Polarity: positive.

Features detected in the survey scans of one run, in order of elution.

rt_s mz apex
714 101.006 8.1e0
714 110.513 4.1e0
714 113.965 4.2e1
714 529.420 9.1e0
714 101.088 3.0e0
715 445.322 3.3e1
715 154.986 2.2e1
715 579.298 1.4e1
715 381.357 5.1e0
715 423.339 2.2e1
715 112.516 1.6e1
715 151.994 6.1e0
715 101.010 6.1e0
716 455.388 1.1e1
716 114.018 9.1e0
716 322.296 1.4e1
717 379.306 3.7e1
717 102.014 4.1e0
717 445.316 3.5e1
717 279.242 1.7e1
717 117.961 1.4e1
717 114.973 5.1e0
717 460.317 4.1e0
718 396.339 3.7e1
718 140.993 2.6e1
718 379.306 3.7e1
718 484.386 3.6e1
718 424.359 3.4e1
718 145.956 1.4e1
718 100.959 6.1e0
719 101.511 8.8e0
719 465.261 4.1e0
719 109.027 3.0e0
719 336.293 2.1e1
719 100.014 1.5e1
720 128.954 3.2e1
720 125.970 1.0e1
720 522.258 6.1e0
720 163.994 1.1e1
720 102.129 9.1e0
720 438.380 7.1e0
721 498.398 1.7e1
721 322.294 1.7e1
721 108.019 3.0e0
721 137.965 9.1e0
721 283.234 4.6e0
722 489.247 1.4e1
722 542.434 9.1e0
723 223.991 1.8e1
723 381.338 1.1e1
723 130.013 8.1e0
723 101.508 7.2e0
723 213.906 3.0e0
723 415.302 2.6e1
723 243.887 1.6e1
723 111.982 1.1e1
723 147.962 3.7e0
723 491.283 3.0e0
723 270.886 3.0e0
724 149.948 4.1e0
724 379.311 2.5e1
724 156.997 9.2e0
724 295.884 3.0e0
725 282.922 5.1e0
725 217.110 3.0e0
725 113.017 2.7e1
725 102.134 6.1e0
725 166.988 4.1e0
726 115.966 2.8e1
726 459.328 1.5e1
726 425.374 9.1e0
726 301.898 3.0e0
727 313.238 2.2e1
727 291.255 1.6e1
727 103.954 3.0e0
727 111.886 3.0e0
727 427.237 3.0e0
728 143.960 3.9e1
728 454.284 3.2e1
728 140.955 1.5e1
728 397.323 8.1e0
728 446.321 6.9e0
728 101.012 6.1e0
729 241.882 2.6e1
729 142.986 1.7e1
729 179.001 9.3e0
729 144.982 7.1e0
729 117.950 7.1e0
729 109.520 5.1e0
729 128.954 2.2e1
729 528.407 1.3e1
729 153.948 8.1e0
729 161.975 3.0e0
730 141.960 3.9e1
730 114.015 8.4e0
730 313.910 7.1e0
730 349.294 1.5e1
730 100.958 1.1e1
730 274.848 5.1e0
731 366.323 3.3e1
731 158.000 1.3e1
731 393.317 6.2e0
731 114.975 5.1e0
731 108.020 5.1e0
731 110.020 3.4e1
731 440.353 2.9e1
731 171.987 9.1e0
731 482.386 9.1e0
731 411.341 7.1e0
731 116.984 3.0e0
732 424.359 2.8e1
732 484.391 2.8e1
732 282.905 9.1e0
732 455.298 8.5e0
732 184.984 3.8e1
732 110.523 8.4e0
733 379.303 3.6e1
733 101.001 4.1e0
733 361.248 4.1e0
734 113.967 3.8e1
734 415.314 1.6e1
734 381.339 1.0e1
734 101.506 8.5e0
734 110.517 5.1e0
734 338.360 3.0e0
734 182.183 3.0e0
734 140.994 2.7e1
734 165.990 1.8e1
734 169.985 7.1e0
734 305.265 7.1e0
735 458.343 3.0e0
735 113.523 3.0e0
735 115.967 3.2e1
735 349.293 1.5e1
735 159.971 1.1e1
735 283.222 3.7e0
736 497.348 2.9e1
736 142.995 1.0e1
736 101.963 7.1e0
737 454.299 3.1e1
737 109.523 4.1e0
737 111.599 3.0e0
737 361.213 3.0e0
737 113.964 3.9e1
738 130.968 2.4e1
738 243.887 1.9e1
738 101.010 6.1e0
738 402.328 3.0e0
738 128.953 2.0e1
739 223.988 1.6e1
739 158.006 1.3e1
739 154.965 1.0e1
739 715.179 4.1e0
740 101.073 1.2e1
740 100.955 5.1e0
740 112.968 1.0e1
740 299.909 5.1e0
741 112.518 2.5e1
741 149.956 9.1e0
741 113.513 6.1e0
741 156.992 1.2e1
741 114.974 5.1e0
742 137.970 1.7e1
742 124.954 4.1e0
742 303.880 5.1e0
742 413.281 3.0e0
743 145.958 2.3e1
743 349.292 8.4e0
744 143.963 3.9e1
744 195.994 7.6e0
744 185.986 7.5e0
744 256.920 7.1e0
744 111.572 3.7e0
745 184.987 4.1e1
745 149.943 4.7e0
745 114.017 1.1e1
745 469.412 3.0e0
746 112.522 2.0e1
746 313.927 6.1e0
746 103.957 4.1e0
747 341.913 3.0e0
747 100.009 1.2e1
748 125.970 9.7e0
748 140.958 1.6e1
748 111.925 4.3e0
749 182.971 2.9e1
749 112.968 9.6e0
749 113.521 4.1e0
749 109.989 3.0e0
749 223.990 1.8e1
749 130.966 1.4e1
749 101.069 1.4e1
750 115.965 2.5e1
750 153.959 1.0e1
750 221.051 4.1e0
750 115.968 3.0e1
751 101.073 9.1e0
752 140.996 3.2e1
752 101.011 8.1e0
752 130.970 1.5e1
752 224.996 8.1e0
752 108.023 5.1e0
754 112.963 9.3e0
754 126.976 6.1e0
754 286.920 6.1e0
754 474.346 5.3e0
754 102.128 5.1e0
754 109.525 4.1e0
755 143.962 3.8e1
755 101.069 1.5e1
755 110.960 5.1e0
755 124.969 5.1e0
755 111.880 3.0e0
757 142.993 1.2e1
757 473.351 2.4e1
757 100.013 1.9e1
758 522.354 2.1e1
758 429.327 1.7e1
758 241.886 2.5e1
758 100.960 7.2e0
758 102.124 5.1e0
758 219.984 5.1e0
759 110.019 3.4e1
759 158.008 1.7e1
759 340.357 1.2e1
759 274.856 6.1e0
760 156.988 1.3e1
760 137.964 1.1e1
760 102.505 4.1e0
760 283.907 3.0e0
760 102.013 4.1e0
761 124.962 5.1e0
762 186.977 3.6e1
762 100.011 1.3e1
762 117.960 1.2e1
762 313.902 9.1e0
762 130.966 1.7e1
762 188.975 4.1e0
763 150.031 5.1e0
763 171.148 4.1e0
763 109.517 4.1e0
763 141.958 3.7e1
763 169.981 5.1e0
764 149.030 2.3e1
764 473.351 2.0e1
764 385.285 1.2e1
764 102.030 6.1e0
765 113.965 3.1e1
765 100.013 1.7e1
765 205.083 5.1e0
765 159.966 8.1e0
765 111.702 3.0e0
765 111.853 3.0e0
766 468.389 1.4e1
766 482.418 5.1e0
767 101.009 1.6e1
767 452.391 5.1e0
767 496.426 4.1e0
767 128.952 1.8e1
767 363.316 1.2e1
767 110.520 5.1e0
768 141.961 4.3e1
768 140.996 3.6e1
768 337.282 2.2e1
768 165.988 1.3e1
768 438.390 8.9e0
768 489.258 5.4e0
768 140.462 4.1e0
768 161.970 5.1e0
768 304.902 4.1e0
768 489.345 3.0e0
769 128.957 1.9e1
769 130.970 1.4e1
769 407.335 1.3e1
769 254.919 3.0e0
769 340.354 1.5e1
769 153.966 7.6e0
769 102.013 4.1e0
770 115.965 2.6e1
770 113.519 6.1e0
770 101.967 4.1e0
770 111.645 3.0e0
770 142.990 1.6e1
770 101.071 1.6e1
771 149.021 1.1e1
771 284.910 1.1e1
771 196.000 5.1e0
771 927.226 3.0e0
771 102.126 9.1e0
772 117.966 1.1e1
772 159.966 8.1e0
772 289.878 4.1e0
773 243.883 2.5e1
773 126.974 7.1e0
773 114.013 7.1e0
773 188.982 5.5e0
773 102.505 4.1e0
773 115.969 2.5e1
773 137.968 1.6e1
773 125.960 5.1e0
774 182.970 3.8e1
774 246.895 5.1e0
774 196.990 3.0e0
774 109.524 6.1e0
774 130.004 5.1e0
775 141.000 2.8e1
775 165.991 1.8e1
775 128.950 1.4e1
776 114.018 9.2e0
776 102.011 4.1e0
776 112.084 3.0e0
777 186.973 3.7e1
777 140.959 1.4e1
777 160.979 3.0e0
777 111.934 3.0e0
777 163.959 3.0e0
778 159.961 8.6e0
778 113.966 3.0e1
778 711.463 3.0e0
779 241.889 2.5e1
779 108.022 5.1e0
779 155.978 5.1e0
779 145.961 2.1e1
780 100.015 1.7e1
780 284.917 1.3e1
780 293.869 5.1e0
780 313.904 8.9e0
781 182.966 2.8e1
781 101.009 1.0e1
781 149.949 4.1e0
782 147.955 5.1e0
782 338.291 1.2e1
782 100.957 5.1e0
782 565.193 4.1e0
782 111.808 4.1e0
783 125.970 1.3e1
783 159.970 1.2e1
783 108.022 6.1e0
783 101.971 4.1e0
783 292.890 3.0e0
784 113.016 3.0e1
784 100.015 1.6e1
784 580.569 3.0e0
784 144.988 7.5e0
785 225.004 4.1e0
785 694.603 3.0e0
786 145.956 2.3e1
786 113.964 2.6e1
786 176.968 6.1e0
787 284.909 1.4e1
787 410.369 3.0e0
787 154.970 2.4e1
787 178.992 1.0e1
787 113.519 4.1e0
787 183.974 4.1e0
788 112.890 3.0e0
788 128.953 1.7e1
788 155.972 6.1e0
789 100.961 8.1e0
789 111.604 6.1e0
789 259.901 3.0e0
789 505.270 3.0e0
789 102.034 6.1e0
790 284.917 1.4e1
790 531.394 9.1e0
791 115.968 2.8e1
791 100.014 1.8e1
791 182.968 3.5e1
791 117.964 1.1e1
791 101.962 6.1e0
792 141.987 3.1e1
792 102.509 6.1e0
792 243.890 4.1e1
792 223.993 2.4e1
792 125.965 9.1e0
792 114.071 5.0e0
793 113.968 2.6e1
793 142.987 1.5e1
793 183.968 1.0e1
794 282.921 8.1e0
794 101.011 7.1e0
794 179.001 6.1e0
794 110.515 4.1e0
794 145.955 2.2e1
794 114.017 9.7e0
794 127.966 5.1e0
795 183.962 9.1e0
795 614.495 6.1e0
795 109.521 6.1e0
795 101.074 1.7e1
795 111.787 5.1e0
795 250.876 5.1e0
796 223.989 2.8e1
796 140.953 8.4e0
796 312.263 2.3e1
797 483.279 1.6e1
797 115.965 2.6e1
798 185.994 7.1e0
798 156.990 7.8e0
799 484.270 6.2e0
